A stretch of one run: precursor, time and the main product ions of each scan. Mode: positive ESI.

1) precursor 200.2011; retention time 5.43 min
[85.0264, 6],[95.0493, 11],[102.0895, 10],[145.1037, 10],[200.2022, 100]

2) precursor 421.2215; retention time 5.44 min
[109.1035, 6],[125.0966, 6],[129.0705, 5],[135.1097, 8],[143.1035, 8],[149.1349, 5],[175.1264, 9],[179.0866, 4],[182.0910, 8],[182.1219, 7],[193.1204, 10],[229.1606, 5],[249.1359, 6],[267.1695, 4],[277.0027, 5],[288.2153, 4],[289.1222, 6],[319.2453, 5],[341.2662, 100],[342.2585, 18],[355.2635, 9],[358.1501, 5],[379.1807, 4],[389.3488, 5],[401.2805, 5],[404.3882, 7],[419.1721, 6],[419.2694, 18]

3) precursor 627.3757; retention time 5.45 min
[143.1059, 6],[187.1114, 9],[204.9790, 7],[227.1261, 12],[228.1345, 12],[239.1815, 6],[245.9322, 7],[255.1578, 9],[313.1895, 8],[315.1944, 26],[316.2019, 17],[355.1823, 8],[415.2354, 8],[415.9784, 7],[439.2732, 10],[478.0044, 9],[542.0097, 13],[591.3172, 6],[609.3726, 8],[611.3750, 7],[613.3583, 8],[623.0568, 7],[624.0340, 100],[624.3446, 12],[625.0409, 20],[625.3163, 13],[625.3546, 19],[625.4009, 8]

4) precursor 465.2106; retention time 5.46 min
[115.0774, 3],[124.0784, 3],[153.0833, 4],[155.1087, 4],[165.1293, 4],[167.1077, 4],[185.0956, 5],[205.1263, 4],[209.1218, 4],[245.0758, 3],[291.3506, 3],[293.2052, 3],[319.1917, 3],[365.1442, 6],[384.1455, 3],[385.2915, 100],[386.2985, 12],[401.1839, 5],[405.1781, 5],[419.1769, 22],[420.1850, 4],[433.3689, 4],[437.1451, 4],[437.1796, 7],[440.2190, 4],[442.1899, 10],[444.3217, 3],[463.2888, 5]

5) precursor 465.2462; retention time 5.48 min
[81.0647, 4],[95.0474, 4],[130.0762, 4],[141.0942, 5],[143.0824, 4],[187.1105, 4],[222.0894, 4],[297.2374, 6],[303.1863, 5],[367.2964, 4],[385.2934, 100],[386.2941, 21],[387.2961, 7],[389.2416, 6],[399.3278, 4],[419.1676, 9],[420.1743, 5],[433.2796, 4],[435.1695, 5],[437.1926, 14],[442.1890, 10],[444.3425, 8],[445.3191, 4],[449.3322, 4],[458.1723, 5],[460.1838, 6],[463.2834, 5],[463.3655, 4]

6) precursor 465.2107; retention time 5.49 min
[91.0358, 4],[121.1031, 4],[133.0956, 4],[151.1129, 4],[157.0809, 4],[195.1009, 5],[219.1336, 5],[260.1072, 5],[277.0025, 6],[311.2365, 4],[312.1978, 4],[329.2472, 5],[383.1324, 4],[385.2920, 100],[386.2935, 18],[387.3037, 8],[401.1561, 5],[403.3271, 4],[413.0014, 4],[419.1818, 22],[419.2473, 5],[420.1812, 8],[426.3447, 4],[435.1520, 6],[437.1809, 5],[438.1942, 5],[442.1913, 11],[463.3640, 4]

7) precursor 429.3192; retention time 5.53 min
[99.0428, 7],[109.1001, 6],[137.0966, 12],[144.0864, 6],[146.1181, 9],[156.0703, 6],[173.1295, 6],[187.1517, 5],[195.1334, 7],[197.1325, 5],[198.1366, 7],[201.1384, 11],[209.0851, 6],[213.1618, 6],[229.1619, 8],[243.1733, 6],[270.0739, 9],[283.1855, 6],[285.1788, 6],[295.0157, 8],[358.1594, 7],[401.1696, 9],[403.1939, 6],[411.2891, 6],[411.3260, 9],[416.2201, 7],[420.2115, 6],[429.3146, 100]

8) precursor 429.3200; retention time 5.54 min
[86.0323, 6],[93.0709, 8],[95.0861, 6],[99.0811, 6],[103.0732, 6],[117.0900, 11],[123.1171, 13],[131.0842, 6],[146.0928, 8],[149.0997, 6],[153.0966, 7],[161.1218, 9],[189.1140, 6],[199.1467, 7],[223.1346, 6],[233.1564, 10],[235.0666, 8],[244.9765, 7],[297.2704, 7],[324.1118, 8],[410.1619, 10],[411.3622, 6],[420.1723, 6],[427.1839, 8],[427.2824, 11],[427.3197, 9],[427.3543, 13],[429.3216, 100]

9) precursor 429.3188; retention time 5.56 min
[117.0932, 7],[119.0830, 9],[125.0918, 5],[137.1048, 6],[158.1010, 5],[159.1148, 5],[176.0581, 5],[177.1146, 7],[177.1565, 6],[183.0486, 5],[185.0977, 5],[201.1632, 5],[221.1361, 5],[245.1926, 5],[257.0987, 7],[267.0963, 5],[268.0875, 6],[273.2252, 6],[285.1892, 5],[301.2188, 5],[339.2720, 6],[385.2849, 5],[408.3175, 5],[409.3453, 10],[413.3044, 7],[427.3044, 9],[427.7176, 7],[429.3165, 100]

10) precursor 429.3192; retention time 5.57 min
[82.0721, 4],[83.0465, 5],[83.0815, 4],[96.0597, 4],[111.0791, 4],[115.0753, 5],[117.0902, 10],[123.1156, 6],[133.1018, 6],[149.1300, 4],[158.1182, 4],[165.1200, 4],[175.1303, 4],[183.1345, 4],[202.1669, 5],[297.1858, 4],[311.0864, 4],[313.2577, 6],[329.1902, 4],[342.6873, 4],[357.3165, 4],[404.1872, 4],[409.3524, 7],[413.2407, 4],[414.3292, 4],[426.2043, 5],[427.3191, 9],[429.3191, 100]

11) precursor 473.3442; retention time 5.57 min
[91.0506, 8],[99.0469, 10],[117.0922, 23],[135.1129, 10],[146.1150, 9],[147.0757, 8],[156.0929, 12],[161.1234, 10],[175.0180, 9],[175.1324, 13],[188.1514, 8],[191.1091, 8],[205.1183, 11],[214.1739, 11],[235.1296, 8],[245.1938, 9],[251.1720, 9],[299.2052, 9],[308.1988, 9],[413.3464, 8],[420.1830, 9],[437.3110, 9],[457.3274, 12],[457.3772, 10],[470.3465, 12],[471.2491, 12],[471.2988, 8],[473.3440, 100]

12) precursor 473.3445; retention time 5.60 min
[97.0611, 5],[107.0868, 5],[108.0846, 5],[115.0516, 5],[117.0902, 14],[125.1027, 7],[133.0757, 5],[137.1397, 5],[146.1133, 8],[147.1010, 5],[166.0782, 6],[173.1303, 8],[175.1298, 9],[233.0878, 5],[233.1517, 6],[282.2349, 5],[291.2126, 10],[317.2234, 9],[386.2470, 5],[411.3203, 9],[419.1758, 6],[449.2274, 7],[453.3157, 8],[455.3186, 6],[457.3235, 5],[470.3319, 7],[471.3479, 13],[473.3446, 100]

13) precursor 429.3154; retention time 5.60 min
[83.0855, 5],[115.0825, 5],[117.0931, 9],[119.0481, 5],[127.1103, 5],[133.1024, 6],[139.1043, 7],[145.0242, 7],[146.1143, 7],[157.0977, 4],[161.0929, 4],[166.1274, 6],[168.1246, 4],[173.0966, 4],[173.1221, 7],[175.1342, 9],[181.1221, 4],[221.1852, 4],[233.1752, 7],[240.1821, 5],[253.1979, 5],[255.1924, 5],[274.2322, 4],[307.2447, 4],[310.1834, 5],[327.1929, 5],[411.3684, 9],[429.3177, 100]

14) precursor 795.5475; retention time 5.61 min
[105.0713, 1],[113.0595, 2],[129.0535, 2],[178.1224, 1],[184.0773, 2],[189.1611, 2],[201.1611, 1],[205.1165, 1],[227.1258, 3],[241.1390, 2],[245.1306, 1],[249.1503, 2],[251.1713, 2],[283.1306, 1],[345.2534, 2],[359.2253, 1],[385.2886, 2],[386.3001, 2],[419.1765, 2],[429.3391, 2],[469.3256, 2],[717.4520, 1],[731.3296, 2],[773.4249, 2],[792.4357, 2],[793.4364, 2],[793.5131, 2],[795.5432, 100]

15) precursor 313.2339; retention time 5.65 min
[107.0844, 3],[137.0953, 2],[145.1021, 15],[151.1048, 2],[153.1294, 2],[177.1618, 2],[181.0779, 2],[183.1411, 3],[187.1450, 3],[197.1375, 4],[201.1221, 3],[202.0944, 3],[211.1434, 2],[215.1610, 3],[219.1740, 3],[230.0894, 2],[240.2379, 3],[253.2062, 3],[267.2302, 6],[283.1427, 5],[286.2367, 3],[295.2406, 4],[297.1581, 2],[297.2360, 2],[311.1703, 5],[311.2080, 2],[311.2643, 3],[313.2366, 100]

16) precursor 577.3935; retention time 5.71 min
[89.0590, 2],[97.1002, 1],[131.0889, 1],[133.0896, 1],[207.0534, 1],[223.1350, 1],[227.1266, 1],[279.2316, 1],[293.2024, 1],[301.2670, 1],[387.2485, 1],[393.3024, 1],[399.3227, 1],[406.2464, 1],[407.2867, 1],[418.2486, 1],[422.1881, 1],[435.2487, 1],[443.8359, 1],[449.7227, 1],[455.3287, 1],[468.2717, 1],[495.3945, 2],[575.2861, 10],[575.3833, 1],[575.4085, 1],[577.3922, 100]

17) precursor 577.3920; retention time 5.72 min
[89.0579, 1],[127.0759, 1],[133.0837, 1],[140.1111, 1],[151.1087, 1],[235.7904, 1],[245.1370, 1],[246.1374, 1],[249.1398, 1],[266.1620, 1],[281.2219, 1],[289.1284, 1],[293.1726, 1],[312.6689, 1],[373.2173, 1],[415.3448, 1],[447.2376, 1],[495.3263, 1],[495.3899, 4],[496.3868, 1],[515.5332, 1],[531.3967, 1],[557.3320, 1],[574.3887, 1],[574.4219, 1],[575.2819, 13],[575.3741, 1],[577.3924, 100]

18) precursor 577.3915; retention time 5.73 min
[89.0618, 3],[120.0841, 1],[125.0950, 1],[127.1032, 1],[128.1210, 1],[133.0857, 1],[171.1175, 1],[207.0526, 1],[221.1319, 1],[237.1534, 1],[245.1556, 1],[257.0676, 1],[257.1361, 2],[261.1503, 2],[314.2749, 1],[371.2572, 1],[395.1397, 1],[395.3383, 1],[399.3217, 1],[433.3563, 1],[495.3890, 6],[495.4738, 1],[496.3860, 2],[561.3750, 1],[574.3099, 1],[574.3522, 1],[575.2877, 12],[577.3925, 100]

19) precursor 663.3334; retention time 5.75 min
[125.0985, 3],[159.1147, 4],[175.0736, 4],[175.0961, 3],[187.1579, 4],[191.1036, 4],[257.0715, 5],[291.1925, 4],[322.2392, 4],[335.1877, 3],[367.0442, 3],[455.2997, 4],[483.3110, 4],[501.3216, 5],[543.3803, 5],[563.4136, 6],[576.3204, 3],[583.4437, 14],[584.4378, 8],[606.2349, 3],[624.4266, 5],[642.4525, 3],[645.4313, 5],[660.3918, 5],[660.4802, 12],[661.3162, 5],[661.3963, 8],[663.3354, 100]

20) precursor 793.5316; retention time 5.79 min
[89.0571, 2],[118.0578, 3],[180.1488, 4],[219.1373, 5],[231.1427, 3],[445.2730, 3],[453.3119, 3],[469.2521, 4],[491.2701, 3],[542.3578, 3],[576.3731, 3],[598.3106, 3],[619.3318, 3],[667.4547, 4],[676.4599, 3],[693.4736, 31],[694.4738, 5],[695.4687, 3],[715.5251, 3],[737.4195, 3],[772.6006, 3],[790.4471, 5],[790.5034, 5],[790.5845, 3],[791.4051, 3],[791.4918, 3],[791.5632, 4],[793.5273, 100]

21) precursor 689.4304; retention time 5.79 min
[93.0685, 23],[119.0886, 10],[145.1053, 9],[177.1125, 9],[187.1029, 10],[193.1701, 10],[199.1119, 8],[209.1517, 13],[215.1137, 10],[259.1735, 8],[295.2243, 9],[465.2953, 13],[483.3096, 18],[483.3537, 11],[484.3047, 11],[501.3172, 16],[512.3943, 9],[605.4210, 78],[606.4297, 100],[607.4291, 24],[653.3989, 10],[671.4091, 10],[672.4261, 9],[673.4359, 10],[686.3906, 8],[687.4038, 11],[687.4743, 8],[689.4253, 15]

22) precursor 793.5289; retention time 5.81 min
[135.1166, 3],[139.1514, 2],[147.0824, 3],[177.0908, 2],[191.0649, 2],[211.1367, 2],[261.1284, 2],[289.2213, 2],[297.1401, 2],[364.2681, 2],[397.2206, 2],[453.2843, 2],[495.7491, 2],[614.8685, 2],[675.4437, 2],[676.4679, 2],[693.4756, 14],[694.4861, 7],[695.4711, 3],[710.4537, 2],[715.5432, 4],[740.5489, 2],[751.0226, 3],[774.4404, 2],[777.5217, 2],[791.0010, 2],[791.4541, 4],[793.5286, 100]

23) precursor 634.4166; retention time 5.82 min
[91.0557, 2],[137.0614, 2],[142.0873, 14],[143.1094, 2],[154.0874, 28],[156.1003, 2],[172.0951, 5],[227.1237, 2],[268.1414, 1],[300.2870, 2],[424.3398, 5],[436.3412, 5],[437.3454, 2],[454.3534, 100],[455.3559, 28],[456.3614, 5],[472.3658, 20],[473.3678, 9],[474.3668, 3],[495.3807, 2],[539.4099, 2],[556.4446, 11],[557.4492, 4],[616.4088, 12],[617.4137, 4],[618.4170, 2],[631.3855, 3],[632.3723, 2]

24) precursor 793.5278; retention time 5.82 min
[131.0201, 3],[147.0866, 3],[167.0712, 3],[184.0792, 3],[228.1255, 4],[229.1428, 4],[313.2018, 3],[331.1602, 3],[421.1504, 3],[452.2107, 3],[453.2979, 4],[539.4155, 3],[548.3192, 3],[551.3771, 3],[607.2954, 4],[672.3128, 3],[693.4769, 31],[694.4849, 13],[695.4801, 5],[701.3490, 3],[715.5171, 6],[774.4570, 3],[790.4545, 5],[790.5814, 3],[790.6208, 4],[791.4639, 3],[791.5151, 3],[793.5306, 100]

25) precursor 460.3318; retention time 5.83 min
[117.0908, 35],[118.0947, 14],[139.0417, 11],[147.1137, 11],[173.1275, 11],[175.1300, 16],[229.1597, 10],[277.0074, 16],[305.2005, 11],[313.2773, 11],[377.1821, 11],[379.1543, 13],[395.1688, 25],[395.3394, 11],[413.1890, 16],[415.1873, 30],[415.4270, 12],[416.1831, 21],[433.1514, 16],[433.1966, 100],[434.1956, 32],[443.3067, 18],[443.3499, 15],[451.2059, 61],[453.1912, 13],[456.2073, 16],[457.2435, 11],[458.3748, 17]

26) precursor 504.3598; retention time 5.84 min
[124.0833, 6],[139.1051, 5],[240.9859, 7],[277.0098, 21],[300.0210, 6],[342.3021, 20],[379.1617, 11],[397.1758, 8],[398.1703, 16],[415.1821, 32],[416.1762, 6],[420.1968, 8],[433.1941, 100],[434.1898, 30],[435.1945, 8],[438.1964, 12],[451.2021, 40],[451.2924, 10],[452.2061, 17],[453.3357, 8],[456.2121, 40],[457.2218, 10],[474.2105, 8],[485.3149, 9],[487.3512, 6],[501.3099, 9],[501.3672, 9],[502.3109, 10]

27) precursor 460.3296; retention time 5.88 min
[108.0852, 20],[117.0889, 38],[133.0853, 13],[137.1086, 17],[147.1143, 11],[161.1290, 15],[163.1158, 10],[166.1269, 9],[175.1313, 45],[191.1733, 9],[233.1729, 14],[240.9848, 11],[397.1828, 9],[415.1787, 31],[423.3427, 10],[424.1840, 14],[426.6879, 16],[433.1926, 100],[434.1985, 23],[435.1951, 17],[440.3571, 15],[441.3791, 10],[443.3503, 10],[451.2048, 59],[456.2048, 18],[457.3096, 10],[457.3633, 26],[458.3394, 22]

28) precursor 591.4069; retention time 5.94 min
[109.1021, 8],[115.0718, 4],[119.0841, 4],[137.1322, 4],[141.0938, 7],[159.1193, 4],[211.1502, 7],[234.1140, 4],[241.1881, 4],[261.1277, 4],[265.1704, 4],[275.1590, 7],[276.1606, 8],[283.1656, 4],[293.2028, 4],[307.1685, 4],[393.3089, 4],[409.3473, 4],[445.1491, 4],[446.2429, 4],[532.5659, 5],[570.3428, 6],[571.3629, 6],[588.4205, 5],[589.3276, 5],[589.3683, 7],[589.4294, 9],[591.4057, 100]

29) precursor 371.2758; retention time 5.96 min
[81.0620, 3],[83.0854, 4],[86.0533, 4],[89.0601, 7],[109.1001, 5],[117.0929, 3],[125.1022, 4],[133.0872, 3],[145.1246, 5],[147.1177, 4],[155.1161, 6],[156.0902, 5],[175.0929, 3],[177.1163, 5],[185.1321, 3],[223.2017, 7],[231.0415, 5],[245.9346, 4],[253.2303, 7],[275.2792, 4],[293.2756, 4],[299.1619, 4],[315.2246, 4],[320.9824, 4],[335.2963, 9],[350.1325, 4],[353.3030, 4],[371.2764, 100]

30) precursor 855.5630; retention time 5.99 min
[111.0827, 1],[137.0955, 1],[141.0499, 1],[149.1437, 1],[163.0582, 1],[191.1082, 1],[199.1205, 1],[226.0710, 1],[263.1634, 1],[311.1581, 1],[398.3014, 1],[429.2273, 1],[441.2610, 1],[513.3046, 1],[619.3621, 1],[676.4175, 1],[681.3887, 1],[851.4491, 1],[851.5186, 1],[851.5716, 5],[852.4873, 2],[852.5711, 7],[853.3976, 1],[853.4521, 1],[853.5848, 45],[853.6658, 2],[853.8383, 1],[855.5648, 100]

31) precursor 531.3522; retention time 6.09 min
[115.0718, 3],[117.0898, 11],[125.0956, 7],[127.1084, 12],[146.0729, 4],[175.1318, 6],[177.1160, 4],[188.0995, 6],[197.1291, 3],[198.1363, 4],[201.1476, 8],[227.1210, 9],[247.2029, 3],[343.2447, 6],[371.2452, 8],[372.2438, 5],[387.2458, 7],[388.2317, 5],[444.3145, 5],[512.6668, 3],[513.3417, 17],[514.3519, 5],[515.3489, 4],[516.3727, 4],[528.3848, 4],[529.3342, 11],[529.4272, 4],[531.3545, 100]

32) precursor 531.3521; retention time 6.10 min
[108.0823, 5],[117.0915, 7],[127.1131, 6],[133.0827, 3],[135.1132, 3],[175.1328, 8],[201.1476, 15],[202.1514, 3],[204.1516, 4],[227.1232, 4],[227.1456, 4],[233.1700, 6],[245.1376, 11],[343.2522, 9],[369.2281, 15],[370.2248, 6],[371.2445, 17],[372.2433, 4],[385.1720, 4],[387.2442, 21],[415.2820, 4],[513.3481, 19],[514.3484, 5],[515.3506, 3],[529.3264, 11],[529.3365, 14],[529.8060, 4],[531.3541, 100]

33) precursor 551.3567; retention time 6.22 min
[89.0606, 3],[117.0962, 3],[133.0871, 3],[166.0896, 2],[171.0588, 1],[190.0046, 1],[233.0685, 1],[251.0780, 2],[277.1040, 2],[283.1556, 1],[283.1989, 1],[290.6955, 1],[315.2220, 2],[391.2335, 1],[413.3246, 2],[465.2465, 3],[465.2813, 1],[466.2543, 1],[473.3181, 3],[501.3231, 1],[523.6227, 1],[526.2958, 1],[534.3531, 1],[535.3256, 3],[545.3603, 2],[548.3688, 2],[549.3383, 5],[551.3568, 100]

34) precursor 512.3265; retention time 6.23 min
[85.1016, 12],[89.0582, 10],[97.1019, 6],[133.0828, 13],[141.1650, 6],[175.0989, 3],[177.1081, 4],[192.1062, 2],[221.1388, 4],[265.1617, 3],[283.1748, 3],[319.3272, 3],[321.1281, 2],[329.2526, 3],[369.3011, 2],[405.2827, 2],[415.2373, 2],[429.2875, 2],[435.3661, 9],[436.3839, 3],[453.2663, 2],[473.3121, 4],[475.3251, 4],[509.2480, 3],[509.3203, 15],[509.8250, 7],[510.3271, 12],[512.3248, 100]

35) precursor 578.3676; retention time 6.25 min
[85.1010, 2],[89.0586, 5],[117.0942, 2],[133.0854, 7],[153.0928, 2],[155.0999, 2],[169.1962, 2],[177.1115, 7],[188.1029, 3],[199.1239, 2],[232.1304, 2],[243.1540, 4],[254.1369, 3],[265.1648, 4],[309.0938, 2],[309.1914, 3],[319.2009, 3],[375.2413, 2],[406.2200, 2],[501.3773, 13],[502.3856, 2],[567.3749, 3],[567.8588, 2],[575.3577, 11],[575.8840, 7],[576.3551, 9],[576.3910, 7],[578.3651, 100]

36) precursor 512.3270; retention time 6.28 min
[85.1032, 2],[89.0602, 11],[102.0647, 1],[113.1312, 1],[124.0800, 2],[133.0850, 7],[134.0876, 1],[155.1008, 3],[163.0269, 1],[177.1122, 5],[188.1025, 2],[199.1281, 2],[210.1172, 1],[221.1369, 3],[243.1505, 1],[257.2482, 1],[294.2155, 1],[369.3014, 1],[417.2422, 3],[435.3649, 3],[493.3531, 1],[501.3326, 4],[501.8353, 2],[509.2443, 2],[509.3187, 6],[509.8264, 4],[510.3391, 2],[512.3249, 100]

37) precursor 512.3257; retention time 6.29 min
[85.0998, 2],[87.0426, 1],[89.0604, 8],[102.0663, 2],[133.0851, 8],[144.0787, 1],[155.0966, 2],[166.0918, 3],[168.1082, 1],[177.1142, 3],[188.1032, 2],[199.1254, 3],[210.1180, 2],[213.2206, 2],[221.1415, 1],[232.1348, 2],[243.1501, 1],[254.1443, 2],[276.1552, 2],[369.3012, 1],[417.2368, 2],[435.3684, 2],[479.3178, 1],[501.3275, 3],[509.3194, 9],[509.8117, 5],[510.3241, 4],[512.3246, 100]

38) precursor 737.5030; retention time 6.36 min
[734.5535, 1],[737.5024, 100]

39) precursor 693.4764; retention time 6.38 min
[693.4767, 100]

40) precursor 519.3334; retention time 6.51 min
[85.1028, 5],[89.0599, 7],[90.0550, 2],[117.0904, 3],[131.0690, 3],[133.0873, 5],[141.1621, 4],[167.0729, 2],[169.1151, 2],[177.1124, 4],[181.0811, 2],[187.1136, 2],[188.1046, 2],[190.1373, 2],[191.1046, 2],[199.0957, 2],[233.1310, 2],[265.1916, 2],[283.1719, 2],[304.2343, 2],[371.2459, 2],[375.0874, 2],[427.7201, 2],[481.3026, 2],[485.8334, 2],[516.3563, 4],[517.3711, 80],[519.3318, 100]

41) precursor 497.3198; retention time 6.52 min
[85.1011, 5],[87.0447, 2],[89.0583, 5],[133.0840, 5],[141.1646, 7],[177.0718, 2],[177.1153, 4],[177.1599, 2],[195.1519, 2],[201.1381, 2],[219.1715, 2],[231.1530, 2],[232.1326, 2],[257.1897, 2],[296.2208, 2],[297.2345, 2],[298.2445, 2],[327.1543, 2],[329.2130, 2],[358.2103, 2],[375.2398, 2],[479.3556, 2],[486.6589, 2],[494.3107, 13],[494.8095, 4],[495.2663, 2],[495.3203, 33],[497.3204, 100]

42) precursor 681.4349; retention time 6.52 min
[135.1216, 1],[139.0776, 2],[184.0775, 2],[195.0956, 2],[203.1031, 2],[227.1254, 1],[275.2017, 2],[278.0995, 1],[367.2473, 1],[371.2318, 2],[448.2487, 1],[493.3278, 5],[502.3780, 2],[516.3898, 1],[518.3971, 2],[589.4247, 3],[608.4160, 1],[616.3901, 1],[661.4351, 1],[663.4307, 2],[677.4440, 2],[678.4230, 3],[678.4785, 2],[678.9531, 1],[679.3452, 1],[679.4166, 9],[679.5251, 2],[681.4318, 100]

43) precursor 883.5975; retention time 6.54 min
[128.0575, 1],[161.1001, 1],[191.0953, 1],[209.1174, 1],[293.2130, 1],[322.0952, 1],[347.2211, 1],[353.2679, 1],[391.2609, 1],[396.3146, 1],[409.3331, 1],[420.2946, 1],[435.3149, 1],[452.3221, 1],[453.3247, 1],[486.3215, 1],[512.3405, 1],[513.3751, 1],[566.3535, 1],[682.4260, 1],[767.5453, 1],[835.5789, 1],[879.6122, 2],[880.4879, 1],[880.5332, 2],[880.6082, 3],[881.5976, 5],[883.5963, 100]

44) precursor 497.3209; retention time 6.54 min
[85.0653, 2],[87.0448, 2],[89.0605, 7],[117.0868, 2],[133.0844, 4],[134.0880, 2],[136.1253, 2],[141.1653, 4],[158.0992, 2],[166.0916, 2],[177.1093, 3],[184.0772, 4],[188.1038, 3],[199.1440, 2],[203.0612, 2],[213.2196, 2],[219.1216, 2],[237.1231, 2],[249.0482, 2],[301.2795, 2],[401.2383, 2],[488.3856, 2],[491.8185, 2],[494.3098, 2],[494.8107, 4],[495.2570, 2],[495.3222, 54],[497.3197, 100]

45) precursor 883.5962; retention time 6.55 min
[89.0605, 1],[95.0877, 1],[131.0007, 1],[133.0918, 1],[221.1465, 1],[222.1342, 1],[300.0719, 1],[355.2227, 1],[366.3577, 1],[397.2179, 1],[399.3105, 1],[401.1875, 1],[513.3121, 1],[565.3301, 1],[575.8588, 1],[581.2710, 1],[631.3261, 1],[664.3606, 1],[811.8152, 1],[878.2844, 1],[879.6127, 2],[879.7009, 1],[880.5850, 2],[880.6497, 2],[881.5040, 2],[881.5574, 2],[881.6093, 5],[883.5968, 100]

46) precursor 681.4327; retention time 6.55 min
[119.0826, 2],[120.0628, 1],[125.0942, 1],[133.0856, 2],[184.0722, 2],[227.1286, 2],[245.1339, 1],[251.1320, 1],[257.2448, 2],[309.1876, 1],[327.1899, 1],[363.1871, 1],[417.3190, 1],[419.3230, 1],[435.3334, 1],[471.3440, 1],[492.3465, 1],[493.3271, 3],[494.3220, 1],[519.8002, 1],[527.3231, 1],[589.4324, 3],[621.4362, 1],[663.4385, 1],[677.4186, 1],[678.4572, 4],[679.4498, 7],[681.4311, 100]

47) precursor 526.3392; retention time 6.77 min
[79.0634, 2],[85.1047, 2],[89.0610, 6],[101.0595, 2],[107.0890, 2],[117.0911, 2],[121.1018, 4],[133.0858, 5],[135.1206, 2],[139.0378, 2],[141.1648, 3],[151.1040, 2],[161.0972, 2],[186.1128, 2],[199.2138, 3],[233.0662, 3],[233.1709, 2],[236.1570, 2],[273.1240, 2],[315.2902, 2],[326.2881, 2],[343.2296, 2],[483.3839, 3],[523.3256, 4],[523.3851, 2],[524.3427, 43],[524.4224, 2],[526.3401, 100]

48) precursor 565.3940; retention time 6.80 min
[81.0317, 37],[99.0812, 41],[103.0759, 17],[117.0905, 100],[118.0934, 17],[157.1018, 39],[161.1105, 18],[175.1314, 74],[179.1166, 39],[186.1244, 74],[199.1432, 21],[208.1437, 23],[215.1424, 60],[233.1776, 38],[237.1591, 32],[266.1820, 18],[273.1816, 18],[291.2150, 29],[295.2007, 21],[331.2053, 18],[389.2385, 21],[391.2564, 19],[491.3100, 28],[561.3755, 17],[561.8699, 23],[562.3651, 70],[562.8766, 20],[563.3788, 57]

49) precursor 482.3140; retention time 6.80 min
[85.0972, 3],[89.0623, 6],[121.1016, 2],[131.0721, 3],[133.0853, 4],[141.1644, 5],[163.1125, 3],[164.0964, 2],[169.0561, 2],[175.1069, 2],[217.1627, 2],[223.0563, 2],[227.0255, 2],[258.1861, 2],[283.0303, 2],[313.2661, 2],[313.2904, 2],[425.3513, 3],[431.2610, 2],[440.3243, 2],[443.3609, 2],[469.3360, 2],[479.3099, 8],[479.8181, 4],[480.3202, 5],[480.4105, 3],[480.7913, 2],[482.3135, 100]

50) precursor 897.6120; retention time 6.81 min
[85.1010, 1],[184.0695, 1],[219.1069, 1],[239.2307, 1],[255.1732, 1],[275.2184, 1],[303.2494, 1],[429.3374, 1],[441.2066, 1],[442.3571, 1],[479.4253, 1],[509.3087, 1],[531.3602, 1],[569.3400, 1],[578.4175, 1],[825.6015, 1],[893.5196, 1],[893.5844, 1],[893.6672, 2],[894.4916, 1],[894.5546, 1],[894.6534, 2],[895.4590, 1],[895.5564, 2],[895.6021, 2],[895.6690, 1],[895.8166, 1],[897.6112, 100]

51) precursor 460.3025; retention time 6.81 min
[85.0995, 8],[89.0596, 6],[109.1001, 3],[117.0896, 4],[119.0839, 4],[135.0441, 4],[141.1640, 4],[165.1615, 4],[175.1009, 3],[177.1121, 4],[213.1862, 4],[223.0610, 3],[225.0408, 5],[299.0616, 3],[326.2536, 4],[341.2870, 4],[366.3246, 4],[411.3195, 4],[423.3253, 3],[439.3348, 4],[439.3589, 5],[441.3358, 5],[442.3442, 4],[443.3480, 6],[457.3209, 5],[458.3056, 8],[458.3688, 7],[460.2993, 100]
